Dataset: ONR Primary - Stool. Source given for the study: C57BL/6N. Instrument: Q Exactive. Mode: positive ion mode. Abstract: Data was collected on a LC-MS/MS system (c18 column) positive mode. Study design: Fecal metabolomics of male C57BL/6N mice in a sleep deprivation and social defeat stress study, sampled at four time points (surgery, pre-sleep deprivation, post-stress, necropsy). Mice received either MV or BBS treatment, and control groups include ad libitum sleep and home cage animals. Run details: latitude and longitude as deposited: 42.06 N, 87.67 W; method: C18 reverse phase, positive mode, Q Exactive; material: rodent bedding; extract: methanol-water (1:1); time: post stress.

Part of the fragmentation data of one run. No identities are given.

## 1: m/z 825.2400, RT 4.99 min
119.0495 4%,
145.0290 7%,
147.0439 100%,
148.0475 4%,
177.0542 19%,
221.0809 68%,
222.0850 3%,
349.0703 75%,
350.0753 9%,
367.1176 15%,
719.0587 2%

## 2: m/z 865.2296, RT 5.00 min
59.0747 6%,
78.9022 6%,
116.8366 7%,
147.0439 100%,
148.0466 8%,
221.0813 52%,
243.0621 18%,
798.1837 9%

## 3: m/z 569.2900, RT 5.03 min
103.0401 4%,
147.0438 22%,
176.0225 4%,
192.1613 4%,
315.0490 7%,
331.0809 100%,
332.0842 6%,
347.8199 4%,
349.0706 6%,
353.2300 6%,
363.1557 4%,
448.9595 4%,
485.1544 4%,
569.2917 50%

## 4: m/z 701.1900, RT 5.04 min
131.0491 33%,
137.0596 62%,
147.0436 22%,
153.0179 15%,
160.0519 9%,
175.0750 23%,
201.0546 8%,
241.0494 6%,
255.0649 15%,
256.0712 8%,
284.0672 24%,
287.0539 7%,
299.0545 100%,
300.0583 6%,
312.0623 15%,
315.0518 11%,
315.0858 17%,
329.0645 75%,
330.0723 14%,
331.0811 39%,
453.1174 15%,
701.1924 7%

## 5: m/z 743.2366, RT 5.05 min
91.0541 3%,
107.0491 4%,
119.0491 12%,
147.0440 100%,
148.0472 5%,
167.0702 16%,
181.0494 11%,
201.0540 3%,
221.0806 5%,
233.0807 5%,
261.0754 4%,
387.1432 7%,
415.1373 6%,
462.0935 9%

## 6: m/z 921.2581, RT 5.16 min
91.0540 2%,
119.0491 9%,
137.0595 6%,
147.0439 100%,
148.0474 4%,
177.0545 3%,
221.0806 12%,
296.0658 3%,
311.0886 4%,
315.0857 14%,
323.0905 4%,
339.0869 7%,
351.0851 5%

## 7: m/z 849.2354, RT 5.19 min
147.0440 100%,
153.9077 6%,
221.0809 74%,
243.0635 36%,
329.0693 14%,
337.3750 7%,
403.4463 8%,
405.4424 7%,
413.9202 7%

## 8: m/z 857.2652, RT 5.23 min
115.9128 4%,
116.0595 4%,
119.0490 6%,
145.0281 25%,
147.0439 100%,
177.0544 82%,
221.0804 36%,
251.0897 7%,
308.0692 7%,
323.0928 5%,
351.0876 17%,
517.1226 5%,
567.2163 5%

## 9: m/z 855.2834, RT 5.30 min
103.0542 14%,
119.0489 4%,
131.0491 100%,
132.0519 4%,
133.0648 6%,
147.0440 47%,
161.0594 9%,
163.0755 20%,
175.0364 13%,
179.0704 3%,
189.0520 6%,
205.0469 6%,
207.0651 25%,
351.1217 2%

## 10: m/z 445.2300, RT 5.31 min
63.9623 3%,
147.0440 6%,
163.8556 3%,
189.8006 4%,
205.9546 4%,
210.8458 4%,
283.1505 7%,
295.1517 20%,
331.0794 21%,
376.9480 4%,
407.2387 4%,
407.4355 4%,
409.2554 100%,
410.2580 16%,
427.0714 3%,
445.2312 28%

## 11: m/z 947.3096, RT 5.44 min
91.0539 4%,
103.0542 3%,
105.0699 22%,
115.0542 4%,
119.0490 5%,
131.0488 3%,
133.0647 34%,
147.0439 40%,
161.0596 100%,
162.0636 4%,
175.0369 9%,
177.0543 4%,
179.0700 4%,
189.0521 8%,
191.0702 11%,
193.0858 24%,
205.0471 14%,
207.0650 22%,
215.0675 3%,
429.1507 4%,
591.1829 3%,
783.2635 3%

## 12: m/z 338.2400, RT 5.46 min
70.9913 15%,
91.9157 21%,
177.0549 100%,
307.0960 19%

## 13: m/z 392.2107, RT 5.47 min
56.9652 7%,
147.9951 4%,
211.0635 4%,
213.0799 57%,
229.0746 100%,
231.0910 44%,
232.8024 4%,
243.0904 34%,
247.0856 30%,
261.1013 17%,
283.1069 4%,
333.1730 29%,
350.1494 4%,
351.1849 96%,
352.1872 8%,
369.1950 85%,
370.1968 6%,
384.6512 4%

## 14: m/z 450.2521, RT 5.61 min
84.9597 15%,
244.9002 2%,
409.2258 54%,
410.2285 4%,
419.7399 3%,
427.2365 100%,
428.2396 11%,
445.2524 8%,
450.2503 5%

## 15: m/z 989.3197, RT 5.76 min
91.0542 2%,
105.0699 21%,
133.0647 31%,
147.0440 26%,
161.0597 100%,
175.0366 15%,
177.0523 2%,
184.0483 2%,
189.0521 8%,
191.0699 7%,
193.0856 20%,
205.0464 14%,
207.0650 26%,
215.0684 3%,
380.1245 3%,
607.2729 2%,
855.3918 2%

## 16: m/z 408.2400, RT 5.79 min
60.0449 13%,
65.9773 10%,
67.9373 10%,
88.0394 13%,
100.1120 17%,
102.0549 24%,
106.0498 15%,
129.0653 13%,
148.0606 16%,
149.0639 18%,
382.9744 11%,
408.2433 100%

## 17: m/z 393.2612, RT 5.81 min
65.5885 1%,
73.7382 1%,
96.3443 1%,
120.0807 2%,
149.3558 1%,
393.2605 100%

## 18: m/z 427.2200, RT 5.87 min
59.0772 4%,
63.9567 4%,
180.0601 3%,
194.9693 4%,
202.1274 4%,
355.9897 4%,
391.2454 100%,
392.2485 14%,
420.9356 4%,
427.2219 21%

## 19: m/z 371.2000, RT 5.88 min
119.0490 3%,
147.0440 46%,
148.0461 2%,
170.1602 2%,
181.0490 12%,
335.1815 4%,
335.2192 100%,
336.2220 16%,
371.1954 80%

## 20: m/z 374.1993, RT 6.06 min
81.0460 6%,
141.1257 6%,
183.0182 6%,
253.1135 6%,
255.2313 8%,
315.1624 68%,
331.1310 6%,
333.1744 100%,
333.2075 6%,
334.1768 10%,
335.2190 25%,
351.1841 34%,
358.1144 5%,
374.1974 8%

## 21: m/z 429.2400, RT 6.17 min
113.9534 2%,
393.2608 100%,
394.2649 11%,
429.2366 13%

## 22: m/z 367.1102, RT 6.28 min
81.0698 6%,
83.0295 5%,
90.9480 8%,
95.0856 5%,
275.1999 6%,
302.6739 6%,
309.0783 10%,
326.0842 34%,
344.0935 100%

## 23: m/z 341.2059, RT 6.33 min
62.9821 22%,
323.1955 22%,
324.1997 2%,
341.2062 100%

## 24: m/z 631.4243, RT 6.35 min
317.1783 39%,
318.1821 3%,
335.1890 100%,
336.1923 8%,
353.2000 20%,
354.2028 2%,
358.2054 4%

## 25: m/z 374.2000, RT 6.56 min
143.0340 2%,
177.0066 2%,
236.2764 2%,
250.7637 2%,
333.1735 42%,
351.1844 100%,
352.1868 8%,
369.1939 26%,
374.1984 5%

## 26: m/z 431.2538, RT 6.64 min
70.0533 4%,
112.9998 21%,
124.0393 40%,
149.0995 4%,
169.0264 46%,
198.7932 5%,
250.0978 4%,
283.9636 4%,
311.2910 6%,
353.1988 8%,
395.2761 100%,
396.2793 8%,
418.1464 4%

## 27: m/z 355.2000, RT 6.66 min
83.0858 3%,
93.0371 3%,
95.0856 2%,
109.1002 2%,
117.0732 3%,
164.8992 2%,
234.9561 3%,
292.2415 2%,
319.2240 100%,
320.2278 12%,
355.2017 14%

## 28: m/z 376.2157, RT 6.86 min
56.9652 3%,
213.0793 9%,
231.0893 3%,
239.0955 3%,
241.1104 3%,
253.1108 13%,
269.1057 7%,
271.1217 3%,
317.1784 4%,
323.1894 3%,
335.1889 82%,
336.1931 3%,
353.1998 100%,
354.2035 8%,
371.2087 7%,
376.2148 4%

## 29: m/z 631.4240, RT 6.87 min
84.9350 4%,
96.1067 5%,
213.0793 18%,
229.0766 5%,
231.0901 8%,
246.9596 5%,
300.2668 4%,
317.1737 4%,
335.1887 100%,
336.1904 7%,
353.1988 80%

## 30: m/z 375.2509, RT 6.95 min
316.8909 7%,
335.1905 12%,
353.1993 12%,
375.2505 100%

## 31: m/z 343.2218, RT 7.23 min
69.0699 4%,
76.0875 4%,
80.0378 4%,
82.0734 5%,
283.2649 12%,
343.2217 100%

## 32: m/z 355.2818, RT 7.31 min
61.0109 11%,
71.0855 6%,
77.0055 9%,
79.0213 6%,
93.0364 11%,
95.0158 31%,
103.8692 7%,
117.0732 8%,
278.8602 8%,
355.2824 100%

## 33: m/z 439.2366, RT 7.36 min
57.0699 3%,
69.0702 17%,
72.1006 4%,
76.0092 4%,
83.0862 5%,
84.9956 3%,
90.0507 4%,
262.7418 4%,
297.2177 5%,
319.1942 99%,
320.1982 10%,
337.2051 100%,
393.2328 8%,
393.2775 32%

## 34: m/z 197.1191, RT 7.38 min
72.9374 32%,
73.9377 4%,
74.9375 8%,
90.9477 8%,
91.0544 38%,
113.9637 100%,
114.9648 42%,
115.9642 88%,
122.9682 4%,
131.9742 43%,
132.9757 20%,
133.9758 30%,
137.0728 4%

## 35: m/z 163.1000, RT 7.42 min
59.9483 1%,
71.9295 2%,
72.9373 18%,
81.0442 2%,
82.0140 2%,
90.9474 13%,
93.0699 2%,
100.0242 19%,
105.0335 3%,
107.0850 2%,
113.9637 69%,
118.0348 4%,
121.0755 3%,
122.0712 9%,
123.0792 3%,
131.9742 29%,
136.0764 2%,
136.0862 5%,
140.9714 2%,
145.0280 2%,
163.0977 100%

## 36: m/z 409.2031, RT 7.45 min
62.8835 7%,
69.0701 11%,
85.0506 7%,
145.0826 7%,
170.0988 9%,
219.7437 8%,
333.1501 14%,
335.1660 100%

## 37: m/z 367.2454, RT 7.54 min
57.0702 3%,
86.0601 5%,
141.9725 4%,
367.2434 100%

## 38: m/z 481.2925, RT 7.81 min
188.1229 1%,
355.2246 27%,
356.2280 5%,
481.2926 100%

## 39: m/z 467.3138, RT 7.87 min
57.0703 7%,
63.9060 5%,
109.1012 11%,
118.9552 7%,
321.1300 7%,
451.4945 6%,
467.3117 100%

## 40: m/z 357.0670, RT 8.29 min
60.0448 5%,
73.0471 35%,
74.0507 7%,
84.0888 5%,
91.0573 100%,
92.0566 8%,
93.0540 9%,
158.1391 4%,
193.9966 4%,
268.9745 6%,
285.0093 8%,
286.0098 33%,
287.0061 36%,
357.0683 24%

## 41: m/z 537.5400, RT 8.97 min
59.8941 5%,
78.9029 5%,
92.9566 5%,
96.9887 5%,
150.9467 6%,
192.9829 5%,
212.7846 6%,
281.2953 20%,
282.2781 100%,
299.3058 12%,
355.1895 6%

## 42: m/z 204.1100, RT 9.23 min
72.9373 8%,
90.9477 3%,
112.9666 3%,
113.9636 100%,
122.0712 2%,
131.9741 45%,
154.9901 11%,
162.1028 2%,
163.0978 3%,
204.1130 5%

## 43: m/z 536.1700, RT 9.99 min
73.0469 9%,
91.0574 19%,
149.0448 17%,
167.0554 41%,
223.0631 6%,
225.0436 6%,
239.0960 6%,
281.0504 13%,
283.0295 6%,
299.0612 100%,
300.0611 10%,
344.9759 10%,
359.0295 7%,
415.0358 10%

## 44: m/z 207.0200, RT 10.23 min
115.9640 100%,
116.9717 5%,
133.9745 32%,
142.9742 2%,
156.9905 5%,
165.1134 3%,
165.9912 7%,
184.0016 11%

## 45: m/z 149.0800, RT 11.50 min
79.9474 4%,
80.0494 4%,
108.0553 10%,
126.0663 5%,
149.0821 100%

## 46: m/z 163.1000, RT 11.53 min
59.9305 4%,
81.9036 4%,
122.0712 27%,
163.0979 100%

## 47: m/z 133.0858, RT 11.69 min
63.9274 3%,
89.0020 33%,
89.0597 100%,
90.0007 6%,
98.0072 21%,
107.0610 4%,
110.0596 3%,
117.9594 6%

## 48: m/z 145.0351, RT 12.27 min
62.9295 7%,
84.9597 20%,
97.0076 7%,
99.0439 4%,
102.9702 4%,
103.9553 4%,
104.0087 3%,
121.9661 37%,
122.0192 100%
